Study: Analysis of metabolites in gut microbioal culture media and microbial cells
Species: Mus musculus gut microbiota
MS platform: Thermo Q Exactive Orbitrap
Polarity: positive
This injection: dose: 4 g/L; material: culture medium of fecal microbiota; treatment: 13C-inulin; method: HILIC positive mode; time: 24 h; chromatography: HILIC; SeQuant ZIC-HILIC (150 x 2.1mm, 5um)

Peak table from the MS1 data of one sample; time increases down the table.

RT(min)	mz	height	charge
9.44	234.0879	6.7e5	-
9.49	465.2005	3.6e6	1
9.49	121.0964	2.8e6	-
9.49	230.1132	2.3e6	-
9.49	527.2192	1.7e6	1
9.49	116.0619	1.3e6	-
9.49	235.0914	1.2e6	-
9.49	238.1013	7.3e5	-
9.49	509.1907	6.5e5	-
9.51	508.2426	6.7e6	1
9.51	90.0739	4.1e6	-
9.51	273.0898	2.4e6	1
9.51	258.9837	2.2e6	-
9.51	523.2058	2.1e6	1
9.51	245.0951	1.1e6	-
9.51	542.2382	1.1e6	-
9.51	442.1247	9.7e5	-
9.51	287.1346	8.1e5	-
9.51	318.1291	7.8e5	-
9.51	218.1770	7.1e5	-
9.51	376.0621	6.9e5	-
9.53	72.0815	4.9e6	-
9.53	118.0800	1.1e6	-
9.53	378.0778	8.0e5	-
9.56	93.0654	3.7e6	-
9.56	134.0446	3.6e6	1
9.56	259.0919	1.1e6	-
9.56	69.0342	7.0e5	-
9.58	118.0815	2.8e6	-
9.58	358.1913	1.4e6	-
9.58	168.0960	1.3e6	-
9.58	188.0551	1.2e6	-
9.58	249.0987	1.1e6	-
9.58	300.9975	8.6e5	-
9.58	72.0451	8.2e5	-
9.61	72.0815	6.6e6	-
9.61	90.0739	5.7e6	-
9.61	91.0578	5.4e6	-
9.61	132.0767	3.5e6	-
9.61	118.0820	2.8e6	-
9.61	137.0547	2.7e6	-
9.61	275.1530	2.3e6	-
9.61	136.0514	2.1e6	-
9.61	224.0042	1.7e6	-
9.61	236.0219	1.6e6	-
9.61	89.0706	1.6e6	-
9.61	202.0166	1.5e6	-
9.61	286.1504	1.4e6	-
9.61	284.1364	1.4e6	-
9.61	250.1020	1.4e6	-
9.61	348.0851	1.3e6	-
9.61	366.1773	1.1e6	-
9.61	367.1808	1.0e6	-
9.61	176.1028	9.7e5	-
9.61	116.0345	8.8e5	-
9.61	73.0476	6.8e5	-
9.61	136.0901	6.7e5	-
9.61	252.1088	6.6e5	-
9.63	329.1733	2.1e6	1
9.63	220.0270	2.1e6	1
9.63	118.0525	2.1e6	-
9.63	490.2132	1.0e6	-
9.63	88.0398	1.0e6	-
9.63	144.1018	9.3e5	-
9.63	195.0788	8.7e5	-
9.63	162.0759	8.3e5	-
9.63	204.1340	8.1e5	-
9.63	118.0933	7.4e5	-
9.63	219.0972	6.6e5	-
9.65	118.0908	3.7e6	1
9.65	442.2163	1.4e6	3
9.65	249.1076	1.0e6	-
9.65	74.0518	8.3e5	-
9.65	177.0680	6.7e5	-
9.68	118.0899	3.7e6	1
9.68	370.2384	1.9e6	-
9.68	133.0146	1.6e6	-
9.70	83.0497	2.7e6	-
9.70	105.0927	2.5e6	-
9.70	266.1154	2.3e6	1
9.70	662.8206	2.1e6	2
9.70	369.2350	1.8e6	-
9.70	368.2318	1.3e6	-
9.70	367.2284	1.3e6	-
9.70	246.0983	8.8e5	-
9.70	366.2249	8.8e5	-
9.70	150.0492	8.0e5	-
9.70	132.0114	7.5e5	-
9.70	277.0484	7.1e5	-
9.72	264.1086	6.9e6	-
9.72	195.0423	6.1e6	-
9.72	265.1121	5.7e6	-
9.72	263.1054	4.2e6	-
9.72	261.0987	3.3e6	-
9.72	148.0335	3.1e6	1
9.72	276.1185	2.7e6	-
9.72	393.1970	2.4e6	-
9.72	277.1218	1.7e6	-
9.72	162.0864	1.1e6	-
9.72	148.0227	1.0e6	-
9.72	244.0915	8.7e5	-
9.72	103.0860	8.3e5	-
9.72	247.1016	7.8e5	-
9.72	371.2417	7.7e5	-
9.72	262.1393	6.4e5	-
9.72	303.1171	6.4e5	-
9.75	122.0997	5.8e6	-
9.75	262.1021	4.9e6	-
9.75	394.2006	1.8e6	-
9.75	403.2301	1.5e6	-
9.75	333.0226	1.1e6	-
9.75	82.0657	9.1e5	-
9.75	404.2341	7.4e5	-
9.75	161.0829	6.8e5	-
9.75	263.1246	6.5e5	-
9.75	100.0219	6.4e5	-
9.77	106.0502	3.7e6	1
9.77	147.0302	1.4e6	-
9.77	271.1283	1.4e6	1
9.77	254.0146	9.5e5	-
9.80	245.1128	7.6e5	-
9.82	159.1490	3.0e6	-
9.82	320.1445	2.7e6	1
9.82	241.0306	1.8e6	-
9.82	307.1499	1.1e6	2
9.82	523.7522	8.3e5	2
9.87	410.1881	3.6e6	1
9.87	137.1072	2.2e6	1
9.87	412.1948	1.9e6	1
9.87	150.0760	1.3e6	-
9.87	230.0148	1.1e6	1
9.87	76.0400	9.8e5	-
9.89	232.0215	2.0e6	-
9.89	139.0978	1.4e6	-
9.89	124.0870	6.6e5	-
9.94	149.1365	3.0e6	1
9.94	137.1073	2.9e6	-
9.94	301.1516	2.5e6	-
9.94	243.1084	1.4e6	1
9.94	373.1709	8.7e5	-
9.94	239.1386	6.7e5	1
9.94	164.0916	6.3e5	-
9.96	210.0428	5.3e6	1
9.96	193.0164	7.3e5	-
9.99	172.0715	1.4e6	1
10.01	242.1858	1.3e6	1
10.03	159.0763	6.3e6	1
10.03	197.0411	4.9e6	1
10.03	179.1129	6.5e5	-
10.03	244.1652	6.4e5	-
10.06	311.1553	6.6e5	-
10.08	373.1821	3.2e6	1
10.08	312.1586	2.5e6	-
10.08	144.1293	1.8e6	-
10.08	142.1226	1.6e6	-
10.08	242.0147	1.2e6	-
10.08	149.1072	1.1e6	-
10.11	162.1591	3.9e6	-
10.11	146.1360	1.9e6	-
10.11	167.1759	1.3e6	-
10.11	235.0921	8.6e5	1
10.11	147.1401	7.1e5	-
10.11	104.0337	7.0e5	-
10.11	145.1330	6.3e5	-
10.13	244.1400	3.1e6	1
10.15	301.0509	4.8e6	1
10.15	298.0408	1.2e6	1
10.15	151.0753	8.7e5	-
10.18	343.1718	3.7e6	1
10.18	269.0255	2.4e6	1
10.18	220.0272	2.2e6	1
10.18	318.1290	1.5e6	1
10.18	202.0166	1.3e6	-
10.18	300.0475	9.6e5	-
10.18	231.0973	8.5e5	-
10.18	276.1185	7.9e5	-
10.18	277.0484	6.7e5	-
10.20	390.1611	2.4e6	1
10.20	303.1294	1.1e6	-
10.20	259.0921	8.4e5	-
10.20	214.1183	7.4e5	-
10.20	156.1495	6.7e5	-
10.22	101.0601	3.8e6	-
10.22	146.1651	3.1e6	1
10.22	267.1656	1.2e6	-
10.22	232.1394	8.3e5	-
10.22	108.0843	8.2e5	-
10.22	258.1081	7.9e5	-
10.22	212.0664	6.9e5	-
10.22	347.1918	6.4e5	-
10.25	234.0428	4.4e6	1
10.25	259.1397	3.7e6	1
10.25	151.9834	1.9e6	-
10.25	148.1718	1.1e6	-
10.27	238.1297	4.1e6	-
10.27	239.1330	3.0e6	1
10.27	237.1264	2.4e6	-
10.27	236.1230	2.3e6	-
10.27	235.1195	1.5e6	-
10.27	263.0125	9.2e5	-
